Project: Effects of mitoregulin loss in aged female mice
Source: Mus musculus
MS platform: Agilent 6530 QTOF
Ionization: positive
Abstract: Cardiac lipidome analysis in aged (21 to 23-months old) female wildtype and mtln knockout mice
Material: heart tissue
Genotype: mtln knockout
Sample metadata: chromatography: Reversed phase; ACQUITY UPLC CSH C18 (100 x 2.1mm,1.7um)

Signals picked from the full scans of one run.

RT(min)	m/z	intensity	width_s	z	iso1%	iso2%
12.69	885.677	7.8e4	4	-	-	-
12.69	965.702	3.0e4	5	-	-	-
12.75	968.765	1.0e5	6	1	67	-
12.75	996.792	2.9e4	6	1	57	21
12.76	868.736	2.8e4	9	1	60	-
12.78	970.782	9.8e4	10	-	-	-
12.87	818.721	6.6e4	9	1	55	16
12.89	951.738	7.6e4	6	1	65	22
12.89	925.723	7.2e4	9	1	65	21
12.89	1030.872	4.1e4	7	1	72	25
12.91	946.784	6.3e5	7	1	66	23
12.91	1016.859	5.9e4	8	1	68	25
12.92	990.844	5.9e4	9	1	71	26
12.92	1004.859	4.2e4	9	1	68	24
12.93	920.770	6.6e5	9	1	66	22
12.94	914.815	6.5e4	9	1	60	20
12.94	849.692	3.3e4	7	1	54	17
12.95	844.737	4.3e5	9	1	56	16
12.95	928.827	4.2e4	9	1	62	21
12.98	944.770	1.3e5	6	1	64	-
12.99	970.785	2.1e5	6	1	68	-
12.99	875.711	7.7e4	6	1	58	17
12.99	996.800	7.5e4	7	1	70	27
12.99	1471.030	6.9e4	7	1	90	42
12.99	700.626	4.7e4	6	1	46	16
13.00	870.756	1.1e6	11	1	63	19
13.00	940.832	1.5e5	11	1	65	20
13.00	954.845	9.1e4	12	1	63	21
13.01	868.737	5.2e4	6	1	57	-
13.06	894.753	2.2e5	9	1	61	-
13.06	917.697	5.8e4	9	1	59	26
13.07	966.848	8.1e5	9	1	71	24
13.07	980.862	5.0e5	8	1	68	23
13.07	901.726	2.3e5	9	1	59	19
13.07	899.007	8.0e4	6	-	-	-
13.07	952.825	5.7e4	6	1	66	-
13.07	899.142	3.1e4	4	-	-	-
13.07	978.842	2.8e4	11	1	69	-
13.08	896.761	6.5e6	7	1	64	22
13.15	920.767	2.2e6	7	1	67	-
13.15	990.846	2.3e5	6	1	69	-
13.15	1004.859	1.4e5	6	1	68	-
13.17	925.735	8.9e4	4	1	62	-
13.18	946.786	2.3e6	7	1	68	25
13.18	1016.862	2.0e5	7	1	70	26
13.18	1030.877	1.2e5	7	1	73	-
13.20	951.742	1.1e5	9	1	64	-
13.20	967.713	2.8e4	9	1	65	-
13.24	858.752	5.3e4	8	1	58	18
13.26	972.799	1.3e5	11	1	69	-
13.29	884.767	1.3e5	7	1	61	19
13.33	794.720	4.9e4	6	1	53	15
13.33	996.800	2.8e4	7	1	71	-
13.34	927.741	1.3e5	8	1	61	20
13.34	908.768	3.3e4	6	1	66	-
13.34	943.713	3.1e4	9	1	64	28
13.36	922.787	2.4e6	7	1	66	24
13.36	992.863	2.6e5	6	1	69	24
13.36	1006.878	1.6e5	6	1	70	24
13.36	953.758	7.3e4	8	1	64	-
13.36	714.617	5.3e4	6	1	51	14
13.36	715.617	2.8e4	5	1	27	5
13.37	948.803	1.5e6	6	1	67	25
13.37	1018.879	1.3e5	6	1	71	26
13.37	1032.894	9.0e4	6	1	70	25
13.39	890.816	7.1e4	7	1	62	19
13.39	904.830	4.3e4	6	1	58	19
13.40	820.740	3.8e5	7	1	55	15
13.40	998.816	3.2e4	11	1	74	29
13.42	934.785	4.0e4	8	1	68	29
13.44	846.757	1.7e6	7	1	59	19
13.44	916.834	2.6e5	7	1	63	20
13.44	930.848	1.5e5	7	1	62	19
13.44	851.709	6.3e4	7	1	60	17
13.46	877.727	1.2e5	9	1	57	18
13.46	974.815	7.3e4	8	1	65	24
13.46	893.699	3.3e4	5	1	60	25
13.47	878.720	7.2e4	6	1	30	7
13.49	928.818	5.1e4	8	1	58	-
13.51	872.761	5.6e6	4	1	62	21
13.52	875.006	6.2e4	8	-	-	-
13.56	968.871	9.3e5	4	1	72	-
13.56	901.802	7.2e5	4	-	-	-
13.56	982.885	5.1e5	4	1	69	23
13.56	954.851	7.8e4	4	1	62	-
13.56	971.877	5.5e4	4	-	-	-
13.56	919.719	4.0e4	4	1	62	30
13.57	903.750	1.8e5	4	1	58	-
13.62	967.846	3.3e4	7	-	-	-
13.62	981.860	3.0e4	9	-	-	-
13.63	992.859	2.4e5	6	1	69	-
13.63	1006.873	1.4e5	4	1	68	-
13.64	927.774	1.0e5	4	-	-	-
13.64	928.757	5.4e4	4	-	-	-
13.66	948.801	1.7e6	9	1	69	-
13.66	1018.876	1.4e5	7	1	73	-
13.68	1032.892	8.6e4	8	1	72	-
13.68	690.616	5.1e4	6	1	49	13
13.69	834.752	4.4e4	7	1	54	18
13.70	974.816	1.1e5	9	1	67	-
13.71	860.771	2.0e5	6	1	56	17
13.71	953.761	9.6e4	6	1	62	-
13.74	116.144	4.4e5	19	1	7	-
13.75	102.128	1.6e6	20	1	8	-
13.75	886.787	3.2e5	8	1	61	19
13.76	130.159	4.9e4	19	1	9	-
13.81	924.806	2.1e6	9	1	66	24
13.81	994.883	2.0e5	7	1	69	28
13.81	1008.898	1.4e5	7	1	70	23
13.81	929.760	1.0e5	9	1	65	21
13.81	912.804	9.9e4	7	-	-	-
13.81	1020.896	8.2e4	9	1	71	26
13.81	1034.912	5.3e4	10	1	71	26
13.81	955.776	4.8e4	12	-	-	-
13.82	950.822	1.1e6	10	1	71	25
13.84	914.892	4.7e4	5	1	31	-
13.85	829.803	7.2e5	6	1	56	15
13.85	828.792	3.7e4	6	-	-	-
13.87	976.836	9.2e4	9	1	66	26
13.87	796.742	4.6e4	6	1	54	16
13.88	822.760	5.3e5	6	1	55	15
13.88	892.836	8.2e4	5	1	58	19
13.88	906.836	6.3e4	4	1	59	19
13.88	936.806	4.3e4	6	1	68	-
13.89	853.732	5.4e4	5	1	55	17
13.90	918.855	3.1e5	6	1	63	20
13.90	932.867	1.8e5	6	1	61	19
13.91	848.778	2.4e6	8	1	60	19
13.92	958.886	3.4e5	4	1	68	21
13.92	879.752	1.1e5	9	1	58	16
13.94	944.874	6.3e5	9	1	66	22
13.94	958.889	3.3e5	9	1	70	22
13.94	930.852	5.4e4	11	1	61	-
13.95	877.168	3.9e4	6	-	-	-
13.96	874.795	8.5e6	8	1	63	21
13.96	876.023	3.3e5	6	1	30	-
14.00	900.811	1.2e7	9	1	66	23
14.00	902.047	4.8e5	5	-	-	-
14.00	903.193	6.0e4	7	-	-	-
14.03	970.889	8.1e5	10	1	71	25
14.03	956.870	6.7e4	10	1	64	-
14.04	984.904	4.5e5	10	1	69	23
14.04	905.770	1.6e5	11	1	60	18
14.06	921.738	3.5e4	11	1	63	-
14.08	926.825	1.2e6	10	1	66	24
14.08	996.901	1.1e5	8	1	65	-
14.09	1010.916	6.3e4	9	1	70	25
14.13	924.809	4.3e5	6	1	64	-
14.13	994.885	3.2e4	6	1	72	-
14.13	1008.899	2.7e4	7	1	68	-
14.14	950.825	1.3e6	6	1	69	36
14.14	976.839	1.0e5	8	1	70	-
14.14	1020.901	9.3e4	6	1	72	38
14.14	1034.916	6.3e4	6	1	71	41
14.14	836.774	5.2e4	6	1	56	18
14.15	955.786	8.0e4	6	1	63	-
14.17	862.791	2.0e5	8	1	58	17
14.17	932.840	3.9e4	8	-	-	-
14.21	888.806	4.1e5	7	1	61	19
14.22	893.760	3.3e4	7	1	61	23
14.23	914.821	2.1e5	8	1	62	22
14.24	1055.902	5.1e4	6	1	79	28
14.24	1143.007	4.1e4	6	1	79	33
14.24	1157.022	3.7e4	6	1	83	33
14.26	116.144	4.9e5	17	1	8	-
14.27	102.128	1.8e6	17	1	8	-
14.27	978.852	9.6e4	9	1	68	27
14.27	130.159	5.6e4	17	1	9	-
14.27	957.793	3.5e4	11	-	-	-
14.28	953.840	2.7e5	13	1	34	8
14.30	908.808	6.9e4	7	1	63	-
14.32	855.743	3.6e4	6	1	58	18
14.33	920.865	2.8e5	5	1	63	19
14.33	824.771	2.2e5	6	1	54	14
14.33	934.877	1.6e5	6	1	60	19
14.33	881.759	7.2e4	9	1	76	-
14.33	894.848	3.4e4	4	1	61	-
14.35	850.787	2.3e6	6	1	60	19
14.35	946.880	6.0e5	8	1	66	22
14.35	960.894	3.1e5	8	1	65	21
14.35	879.169	2.9e4	4	-	-	-
14.36	876.802	6.7e6	6	1	62	21
14.36	878.032	2.4e5	3	1	30	-
14.37	932.859	5.4e4	7	-	-	-
14.39	902.817	7.6e6	6	1	65	22
14.40	903.044	4.5e5	3	-	-	-
14.40	905.193	3.6e4	3	-	-	-
14.41	972.894	6.6e5	6	1	68	24
14.41	958.876	5.7e4	7	1	65	-
14.42	928.829	1.2e6	5	1	66	26
14.42	986.909	3.5e5	6	1	68	22
14.45	907.781	1.6e5	7	1	58	-
14.45	1012.936	5.8e4	6	1	71	-
14.46	954.857	2.1e5	9	1	61	-
14.46	369.355	6.1e4	5	1	27	4
14.46	933.810	3.9e4	6	-	-	-
14.48	978.858	8.9e4	5	1	66	-
14.49	952.842	1.2e5	6	1	66	-
14.49	1004.874	2.7e4	6	1	72	-
14.51	890.825	3.4e5	5	1	62	19
